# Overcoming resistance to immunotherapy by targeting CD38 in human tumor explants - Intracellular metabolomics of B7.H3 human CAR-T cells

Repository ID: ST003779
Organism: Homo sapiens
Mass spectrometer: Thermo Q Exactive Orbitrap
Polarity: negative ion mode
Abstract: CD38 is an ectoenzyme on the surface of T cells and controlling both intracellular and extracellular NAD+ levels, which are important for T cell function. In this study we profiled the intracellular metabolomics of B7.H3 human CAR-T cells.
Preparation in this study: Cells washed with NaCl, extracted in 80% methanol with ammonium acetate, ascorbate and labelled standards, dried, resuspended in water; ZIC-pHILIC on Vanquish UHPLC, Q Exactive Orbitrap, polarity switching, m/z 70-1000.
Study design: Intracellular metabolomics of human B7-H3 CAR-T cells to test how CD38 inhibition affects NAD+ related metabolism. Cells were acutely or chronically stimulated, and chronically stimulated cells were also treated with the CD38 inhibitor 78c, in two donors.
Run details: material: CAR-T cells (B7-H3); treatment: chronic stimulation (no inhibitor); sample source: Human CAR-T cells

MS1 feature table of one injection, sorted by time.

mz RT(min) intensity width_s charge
141.019 3.83 2.1e5 16 -
213.051 3.85 5.7e5 19 -
232.924 3.85 4.6e5 5 -
210.078 3.85 2.8e5 10 -
212.093 3.85 1.8e5 7 -
228.051 3.87 7.7e5 37 -
200.020 3.87 1.5e5 23 -
477.099 3.87 1.4e5 19 -
185.009 3.89 7.9e5 17 -
456.089 3.89 1.6e5 15 -
255.050 3.89 1.5e5 19 -
145.052 3.91 1.4e6 6 -
121.052 3.91 1.3e6 5 -
148.051 3.91 1.0e6 5 -
171.067 3.91 9.7e5 6 -
163.062 3.91 9.5e5 6 -
122.036 3.91 8.0e5 6 -
153.030 3.91 7.4e5 19 -
157.051 3.91 7.4e5 6 -
133.052 3.91 6.5e5 6 -
159.067 3.91 6.5e5 6 -
175.062 3.91 6.0e5 6 -
136.051 3.91 5.9e5 9 -
118.041 3.91 5.6e5 6 -
130.041 3.91 5.1e5 6 -
108.020 3.91 4.6e5 8 -
147.067 3.91 4.5e5 8 -
189.078 3.91 4.5e5 7 -
202.073 3.91 4.1e5 7 -
150.067 3.91 4.1e5 9 -
177.078 3.91 4.0e5 8 -
186.078 3.91 3.9e5 10 -
162.067 3.91 3.9e5 9 -
198.078 3.91 3.8e5 9 -
204.051 3.91 3.7e5 27 -
173.083 3.91 3.4e5 7 -
187.062 3.91 3.4e5 8 -
214.072 3.91 3.2e5 14 -
172.062 3.91 3.1e5 7 -
160.051 3.91 3.1e5 6 -
184.061 3.91 3.0e5 17 -
216.088 3.91 3.0e5 9 -
111.020 3.91 2.9e5 15 -
166.061 3.91 2.8e5 6 -
144.056 3.91 2.7e5 7 -
200.094 3.91 2.6e5 10 -
161.046 3.91 2.5e5 10 -
174.067 3.91 2.5e5 30 -
185.082 3.91 2.5e5 8 -
146.072 3.91 2.5e5 10 -
225.088 3.91 2.4e5 10 -
149.046 3.91 2.4e5 9 -
201.078 3.91 2.3e5 9 -
178.062 3.91 2.2e5 9 -
228.088 3.91 2.2e5 7 -
190.073 3.91 2.1e5 7 -
237.088 3.91 1.9e5 12 -
164.046 3.91 1.9e5 8 -
180.077 3.91 1.8e5 16 -
191.093 3.91 1.7e5 7 -
230.104 3.91 1.6e5 7 -
179.057 3.91 1.5e5 8 -
203.093 3.91 1.5e5 7 -
108.056 3.91 1.5e5 10 -
192.077 3.91 1.4e5 16 -
123.051 3.93 2.1e5 14 -
258.061 3.95 5.2e5 43 -
224.019 3.95 4.7e5 14 -
125.035 3.95 3.4e5 28 -
182.093 3.97 2.1e5 23 -
108.033 3.98 3.4e5 28 -
339.083 3.98 2.3e5 51 -
244.046 3.98 1.9e5 24 -
164.035 3.98 1.6e5 30 -
277.056 4.00 2.8e5 21 -
153.060 4.00 2.2e5 13 -
199.170 4.00 1.9e5 185 -
354.987 4.02 2.7e5 31 -
153.072 4.02 1.9e5 28 -
597.168 4.02 1.9e5 22 -
194.045 4.04 1.1e6 24 -
192.033 4.04 8.2e5 30 1
153.073 4.04 2.1e5 25 -
429.078 4.04 1.5e5 37 -
115.040 4.06 6.5e5 25 -
241.046 4.06 4.9e5 25 -
93.046 4.06 3.9e5 24 -
154.064 4.06 2.4e5 29 -
228.070 4.06 2.1e5 31 -
176.035 4.06 1.6e5 28 -
138.987 4.06 1.4e5 98 -
167.046 4.08 7.6e5 34 -
455.023 4.08 3.1e5 32 -
123.051 4.08 3.1e5 14 -
267.061 4.08 2.2e5 38 -
448.102 4.08 1.6e5 22 -
123.062 4.08 1.5e5 30 -
96.977 4.10 7.9e5 200 -
437.012 4.10 6.1e5 37 1
277.043 4.12 2.0e5 42 -
129.030 4.12 1.9e5 28 -
170.065 4.12 1.8e5 34 -
170.045 4.14 1.0e6 28 1
139.051 4.14 8.6e5 47 -
257.066 4.14 3.0e5 31 -
153.060 4.14 2.3e5 22 -
114.056 4.14 1.9e5 30 -
436.016 4.14 1.6e5 38 -
170.118 4.14 1.4e5 87 -
486.135 4.16 5.9e5 14 1
532.141 4.16 3.6e5 32 -
217.022 4.16 2.4e5 32 -
153.061 4.16 1.8e5 21 -
413.083 4.16 1.4e5 16 -
133.040 4.18 1.0e6 35 -
137.035 4.18 8.0e5 67 -
136.059 4.18 7.4e5 35 -
533.112 4.18 6.7e5 20 1
198.040 4.18 5.1e5 27 -
122.048 4.18 3.5e5 29 -
132.056 4.20 7.1e5 5 -
124.053 4.20 3.1e5 27 -
232.924 4.22 1.2e6 6 -
247.033 4.22 8.3e5 31 -
154.947 4.22 7.5e5 6 -
171.067 4.22 4.5e5 13 -
123.061 4.22 3.5e5 31 -
366.121 4.22 2.8e5 5 -
175.062 4.22 2.7e5 9 -
281.077 4.22 2.1e5 34 -
507.003 4.22 1.7e5 17 -
108.045 4.22 1.5e5 31 -
443.110 4.23 6.1e5 14 1
184.080 4.23 3.6e5 34 -
399.056 4.23 3.0e5 24 -
107.061 4.23 2.1e5 31 -
299.026 4.23 1.8e5 29 -
256.059 4.23 1.5e5 25 -
442.114 4.23 1.5e5 14 -
371.126 4.25 2.3e5 14 -
123.060 4.25 2.3e5 29 -
655.127 4.25 2.2e5 17 -
103.040 4.25 1.5e5 25 -
367.105 4.27 3.5e5 12 1
195.041 4.29 6.1e5 31 -
429.027 4.29 5.3e5 42 1
241.035 4.29 4.9e5 21 -
155.082 4.29 4.0e5 24 -
163.014 4.29 1.6e5 22 -
134.061 4.29 1.5e5 23 -
285.024 4.31 1.3e6 17 1
153.990 4.31 4.7e5 19 -
283.029 4.31 3.4e5 15 -
519.116 4.31 1.5e5 22 -
607.171 4.33 1.6e5 22 -
103.003 4.35 1.0e6 21 -
394.964 4.35 4.9e5 30 1
359.035 4.35 4.2e5 28 -
112.012 4.35 1.6e5 20 -
215.056 4.37 2.5e5 34 -
358.039 4.37 1.4e5 24 -
229.082 4.39 1.5e6 37 1
238.035 4.39 2.4e5 34 -
96.009 4.39 1.5e5 27 -
95.980 4.41 1.2e6 271 -
96.977 4.41 7.9e5 103 -
134.047 4.41 6.9e5 14 1
155.035 4.41 2.7e5 68 -
87.008 4.43 1.2e6 27 -
477.099 4.43 4.6e5 14 1
229.134 4.43 3.4e5 62 -
219.050 4.43 2.9e5 30 -
224.056 4.43 1.7e5 23 -
142.998 4.43 1.5e5 14 -
215.067 4.45 3.0e5 25 -
194.093 4.45 2.5e5 46 -
277.017 4.45 1.8e5 9 -
232.924 4.47 1.4e6 5 -
132.056 4.47 1.2e6 5 -
145.052 4.47 9.2e5 5 -
171.067 4.47 7.7e5 5 -
121.052 4.47 7.6e5 5 -
163.062 4.47 6.5e5 5 -
148.051 4.47 6.2e5 5 -
133.052 4.47 5.6e5 5 -
175.062 4.47 5.1e5 6 -
157.052 4.47 5.0e5 5 -
118.041 4.47 4.7e5 5 -
198.078 4.47 3.5e5 5 -
147.067 4.47 3.4e5 5 -
202.073 4.47 3.3e5 5 -
187.062 4.47 3.0e5 5 -
186.078 4.47 3.0e5 5 -
216.088 4.47 2.3e5 10 -
144.056 4.47 2.1e5 8 -
200.094 4.47 1.9e5 10 -
203.057 4.47 1.6e5 7 -
445.073 4.49 2.2e5 14 -
208.118 4.49 2.2e5 19 -
369.046 4.49 1.9e5 14 -
